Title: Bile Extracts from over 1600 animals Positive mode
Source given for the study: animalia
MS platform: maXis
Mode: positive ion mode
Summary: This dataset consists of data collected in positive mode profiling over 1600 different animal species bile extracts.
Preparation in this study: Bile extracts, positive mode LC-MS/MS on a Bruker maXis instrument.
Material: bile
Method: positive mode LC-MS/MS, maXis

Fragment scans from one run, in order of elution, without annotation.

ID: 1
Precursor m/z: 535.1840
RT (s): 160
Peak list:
- [257.099,1000]
- [258.103,105]
- [259.103,42]
- [299.107,82]
- [301.074,407]
- [301.118,85]

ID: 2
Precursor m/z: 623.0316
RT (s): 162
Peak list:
- [125.989,47]
- [269.937,47]
- [287.950,52]
- [289.941,64]
- [290.926,66]
- [329.955,46]
- [331.951,103]
- [351.957,93]
- [352.945,42]
- [353.953,44]
- [371.971,40]
- [393.970,241]
- [395.964,46]
- [411.985,40]
- [413.979,154]
- [415.972,158]
- [455.989,223]
- [457.979,52]
- [475.991,236]
- [477.988,400]
- [478.984,45]
- [539.899,51]
- [540.005,985]
- [541.006,124]
- [558.016,350]
- [559.003,40]
- [623.032,1000]

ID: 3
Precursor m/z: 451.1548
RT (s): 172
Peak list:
- [101.067,65]
- [132.098,62]
- [137.064,120]
- [148.092,55]
- [149.055,80]
- [150.093,49]
- [151.021,51]
- [157.095,57]
- [171.083,82]
- [176.112,55]
- [188.084,52]
- [193.103,61]
- [200.067,68]
- [207.118,55]
- [217.037,98]
- [235.088,115]
- [236.093,53]
- [237.075,1000]
- [238.092,77]
- [239.087,418]
- [251.099,58]
- [269.134,60]
- [279.132,76]
- [284.152,60]
- [292.133,54]
- [310.011,50]
- [312.090,51]
- [322.150,52]
- [322.184,53]
- [350.073,55]
- [393.135,71]
- [409.175,84]
- [414.137,60]
- [449.107,55]
- [449.181,86]
- [451.156,134]

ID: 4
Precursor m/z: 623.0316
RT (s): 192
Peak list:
- [269.937,76]
- [274.931,42]
- [287.948,51]
- [289.944,62]
- [290.931,44]
- [291.940,40]
- [329.958,46]
- [331.952,119]
- [351.961,87]
- [353.945,42]
- [373.964,54]
- [393.970,227]
- [413.974,158]
- [415.969,119]
- [455.988,233]
- [457.985,81]
- [475.992,233]
- [477.988,432]
- [478.983,59]
- [540.006,1000]
- [541.001,140]
- [558.014,309]
- [559.019,49]
- [623.031,984]

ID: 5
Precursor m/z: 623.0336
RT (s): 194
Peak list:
- [204.971,52]
- [245.934,42]
- [269.940,74]
- [287.947,54]
- [289.944,62]
- [291.942,44]
- [311.945,42]
- [331.952,145]
- [351.961,84]
- [353.951,44]
- [373.962,57]
- [391.976,47]
- [393.969,195]
- [413.978,156]
- [415.974,146]
- [455.984,159]
- [457.981,54]
- [475.993,225]
- [477.990,378]
- [478.989,46]
- [540.006,1000]
- [541.006,114]
- [558.017,291]
- [559.017,55]
- [623.032,909]

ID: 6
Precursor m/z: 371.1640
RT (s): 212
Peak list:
- [95.083,101]
- [115.036,64]
- [132.089,56]
- [135.056,57]
- [163.064,65]
- [173.097,112]
- [187.051,73]
- [187.068,65]
- [189.064,63]
- [195.100,67]
- [197.078,1000]
- [198.084,222]
- [201.033,63]
- [208.078,60]
- [209.124,76]
- [214.113,78]
- [215.093,63]
- [219.079,60]
- [220.115,104]
- [222.030,65]
- [231.109,58]
- [231.141,93]
- [232.098,74]
- [233.111,65]
- [247.939,98]
- [259.141,65]
- [261.111,83]
- [277.105,64]
- [281.155,95]
- [311.151,70]
- [314.107,73]
- [315.155,60]
- [319.071,65]
- [339.141,199]
- [369.187,234]
- [371.166,319]

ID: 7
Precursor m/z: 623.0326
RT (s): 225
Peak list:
- [125.991,51]
- [269.933,58]
- [287.948,58]
- [289.944,56]
- [291.931,53]
- [311.945,43]
- [329.958,56]
- [331.955,126]
- [333.949,42]
- [351.961,107]
- [353.957,76]
- [373.960,54]
- [393.971,184]
- [395.970,46]
- [413.978,149]
- [415.970,117]
- [455.987,189]
- [457.985,63]
- [475.994,243]
- [477.990,388]
- [478.987,47]
- [539.882,43]
- [540.003,1000]
- [541.009,129]
- [558.018,333]
- [602.026,41]
- [623.030,903]

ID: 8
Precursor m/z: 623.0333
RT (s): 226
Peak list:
- [125.990,47]
- [287.949,46]
- [289.940,61]
- [291.940,60]
- [292.917,41]
- [311.949,47]
- [331.952,122]
- [333.949,39]
- [351.960,62]
- [353.957,55]
- [373.962,57]
- [393.971,225]
- [413.977,143]
- [414.958,41]
- [415.972,133]
- [455.990,228]
- [457.985,58]
- [475.993,225]
- [477.989,421]
- [478.983,56]
- [540.005,973]
- [541.009,139]
- [558.014,318]
- [559.021,48]
- [623.032,1000]

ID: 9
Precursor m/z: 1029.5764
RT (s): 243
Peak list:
- [126.023,87]
- [208.061,88]
- [335.238,200]
- [337.249,141]
- [338.267,60]
- [353.241,82]
- [371.263,118]
- [372.252,73]
- [379.178,49]
- [460.251,376]
- [461.254,161]
- [462.148,55]
- [462.267,837]
- [463.276,164]
- [464.256,73]
- [466.262,47]
- [478.256,563]
- [479.262,175]
- [480.141,52]
- [480.273,697]
- [481.277,152]
- [482.289,74]
- [494.254,187]
- [495.248,84]
- [496.271,1000]
- [497.276,351]
- [498.272,224]
- [499.256,50]
- [510.248,66]
- [512.197,51]
- [512.271,185]
- [513.266,67]
- [514.278,356]
- [515.291,124]
- [516.251,58]
- [536.266,74]

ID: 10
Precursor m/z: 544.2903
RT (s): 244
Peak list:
- [126.022,1000]
- [145.101,138]
- [156.033,410]
- [157.101,143]
- [159.120,207]
- [187.146,115]
- [198.129,137]
- [199.149,175]
- [208.068,145]
- [209.133,158]
- [235.146,148]
- [237.171,117]
- [243.147,118]
- [255.172,112]
- [262.075,131]
- [305.213,175]
- [309.220,180]
- [323.232,118]
- [325.246,134]
- [327.228,123]
- [333.221,161]
- [335.236,141]
- [351.225,350]
- [352.160,114]
- [352.239,176]
- [353.241,224]
- [369.250,514]
- [370.251,269]
- [387.246,139]
- [395.292,113]
- [434.222,156]
- [476.245,296]
- [478.250,109]
- [490.259,119]
- [494.257,951]
- [495.261,365]

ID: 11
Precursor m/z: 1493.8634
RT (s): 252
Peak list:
- [462.262,59]
- [464.283,51]
- [480.274,232]
- [481.280,71]
- [482.291,60]
- [498.287,582]
- [499.291,179]
- [500.290,79]
- [993.562,73]
- [994.558,52]
- [995.570,1000]
- [996.574,591]
- [997.578,420]
- [998.581,178]
- [999.586,63]

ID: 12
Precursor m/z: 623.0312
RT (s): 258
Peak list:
- [287.946,45]
- [289.944,62]
- [291.937,40]
- [329.960,47]
- [331.956,147]
- [351.960,81]
- [353.954,49]
- [393.971,243]
- [395.967,42]
- [413.978,146]
- [415.970,132]
- [416.960,41]
- [455.987,205]
- [457.980,53]
- [475.993,255]
- [477.988,393]
- [478.988,56]
- [540.006,1000]
- [541.010,118]
- [558.018,314]
- [623.033,979]

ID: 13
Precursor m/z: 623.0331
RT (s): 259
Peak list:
- [269.935,47]
- [287.948,48]
- [289.942,56]
- [290.930,43]
- [291.937,51]
- [311.948,43]
- [329.958,41]
- [331.953,102]
- [351.961,87]
- [353.953,41]
- [373.961,43]
- [393.969,206]
- [395.967,52]
- [413.976,151]
- [415.972,142]
- [455.989,182]
- [457.983,61]
- [475.994,203]
- [477.988,371]
- [478.988,54]
- [540.005,1000]
- [541.009,128]
- [558.018,300]
- [623.031,942]

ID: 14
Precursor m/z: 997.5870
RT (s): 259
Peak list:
- [464.281,1000]
- [465.285,276]
- [466.283,60]
- [482.292,171]
- [483.295,43]
- [500.303,40]

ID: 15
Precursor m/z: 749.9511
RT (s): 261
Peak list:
- [464.281,1000]
- [465.285,283]
- [466.283,88]
- [482.292,118]

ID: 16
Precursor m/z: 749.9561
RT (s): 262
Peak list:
- [464.281,1000]
- [465.284,302]
- [466.284,96]
- [482.292,104]

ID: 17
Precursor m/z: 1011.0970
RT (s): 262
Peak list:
- [464.282,1000]
- [465.285,302]
- [466.286,102]
- [482.292,449]
- [483.294,118]
- [484.292,49]
- [500.302,159]
- [501.306,63]
- [504.273,101]
- [522.286,988]
- [523.289,310]
- [524.292,100]
- [999.602,91]
- [1000.605,54]

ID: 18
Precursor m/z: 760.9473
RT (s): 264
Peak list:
- [464.283,1000]
- [465.286,282]
- [466.283,98]
- [482.295,119]
- [483.298,41]
- [486.265,267]
- [487.267,71]
- [504.275,237]
- [505.276,83]
- [522.286,631]
- [523.290,205]
- [524.290,71]

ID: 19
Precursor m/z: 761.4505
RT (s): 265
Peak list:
- [464.282,1000]
- [465.286,275]
- [466.279,93]
- [482.293,130]
- [483.295,48]
- [486.264,278]
- [487.267,65]
- [504.275,260]
- [505.278,84]
- [522.287,521]
- [523.287,166]
- [524.289,70]

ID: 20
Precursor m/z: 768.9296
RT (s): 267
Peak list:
- [208.060,57]
- [339.267,67]
- [464.282,1000]
- [465.288,346]
- [466.277,69]
- [482.285,71]
- [483.288,44]
- [486.264,68]
- [502.228,57]
- [504.270,63]
- [522.289,158]
- [523.284,72]

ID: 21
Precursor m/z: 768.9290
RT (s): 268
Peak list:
- [201.166,64]
- [339.266,57]
- [464.284,1000]
- [465.207,42]
- [465.286,365]
- [466.278,124]
- [482.284,81]
- [486.266,48]
- [502.233,80]
- [504.274,58]
- [522.278,152]
- [523.282,63]

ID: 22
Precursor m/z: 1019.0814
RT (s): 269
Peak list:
- [464.281,1000]
- [465.287,291]
- [466.275,108]
- [482.292,346]
- [483.298,115]
- [484.294,50]
- [500.304,109]
- [504.266,68]
- [522.288,629]
- [523.288,212]
- [524.290,40]

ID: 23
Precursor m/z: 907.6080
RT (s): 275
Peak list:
- [126.019,42]
- [201.168,44]
- [319.236,47]
- [337.249,279]
- [338.250,85]
- [339.272,86]
- [354.181,53]
- [354.278,1000]
- [355.215,41]
- [355.282,310]
- [372.204,75]
- [372.287,581]
- [373.294,192]
- [374.281,49]
- [390.294,224]
- [391.310,41]
- [408.310,343]
- [464.167,87]
- [464.282,1000]
- [465.283,312]
- [466.283,121]
- [467.290,40]
- [482.292,146]
- [483.299,46]

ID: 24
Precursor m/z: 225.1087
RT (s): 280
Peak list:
- [97.059,151]
- [100.079,169]
- [103.054,181]
- [107.085,226]
- [109.033,244]
- [134.013,151]
- [138.052,172]
- [149.164,169]
- [167.144,153]
- [169.038,587]
- [169.134,163]
- [170.034,185]
- [171.026,169]
- [190.999,558]
- [191.994,217]
- [192.966,244]
- [207.034,862]
- [208.029,370]
- [209.014,1000]
- [210.018,174]
- [211.006,151]
- [213.004,226]
- [214.013,183]
- [216.990,214]

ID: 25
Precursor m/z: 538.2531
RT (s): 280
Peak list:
- [147.982,28]
- [148.001,33]
- [166.084,21]
- [184.076,70]
- [185.083,35]
- [209.132,17]
- [217.162,23]
- [227.172,20]
- [238.107,17]
- [239.183,18]
- [245.118,26]
- [255.209,18]
- [266.137,18]
- [267.129,22]
- [286.058,18]
- [312.215,18]
- [335.149,22]
- [343.146,25]
- [372.232,26]
- [381.217,21]
- [399.328,32]
- [401.322,20]
- [404.260,58]
- [461.273,20]
- [475.337,36]
- [502.228,67]
- [503.231,36]
- [520.114,20]
- [520.244,152]
- [521.251,42]
- [522.255,27]
- [523.206,22]
- [535.199,18]
- [536.268,25]
- [536.314,33]
- [538.251,1000]

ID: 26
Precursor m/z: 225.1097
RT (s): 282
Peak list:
- [107.068,547]
- [107.086,870]
- [117.064,354]
- [119.088,469]
- [121.101,453]
- [125.002,620]
- [125.042,365]
- [129.065,709]
- [135.079,870]
- [137.097,578]
- [138.125,609]
- [139.093,349]
- [152.154,370]
- [167.061,521]
- [169.013,969]
- [171.018,349]
- [190.999,1000]
- [195.118,370]
- [207.007,406]
- [208.032,604]
- [209.014,823]
- [216.996,510]

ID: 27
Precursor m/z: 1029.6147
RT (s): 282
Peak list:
- [339.268,43]
- [464.283,1000]
- [465.286,257]
- [466.281,69]
- [476.284,79]
- [482.293,151]
- [483.296,47]
- [494.292,523]
- [495.296,130]
- [496.287,42]
- [500.302,53]
- [504.274,51]
- [512.303,206]
- [513.307,70]
- [522.283,128]
- [523.287,42]
- [530.313,318]
- [531.312,99]
- [544.270,41]

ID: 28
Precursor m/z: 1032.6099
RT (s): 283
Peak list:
- [399.324,59]
- [417.335,89]
- [464.281,1000]
- [465.286,320]
- [466.284,91]
- [482.292,178]
- [483.298,67]
- [494.293,56]
- [500.300,70]

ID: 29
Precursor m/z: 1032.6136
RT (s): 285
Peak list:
- [399.323,50]
- [417.334,127]
- [418.335,47]
- [464.281,1000]
- [465.285,300]
- [466.279,84]
- [482.292,186]
- [483.298,56]
- [500.304,60]

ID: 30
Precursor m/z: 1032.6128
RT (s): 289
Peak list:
- [399.326,57]
- [417.334,85]
- [464.281,1000]
- [465.284,297]
- [466.288,90]
- [479.280,46]
- [482.292,207]
- [483.296,63]
- [497.297,41]
- [500.302,57]
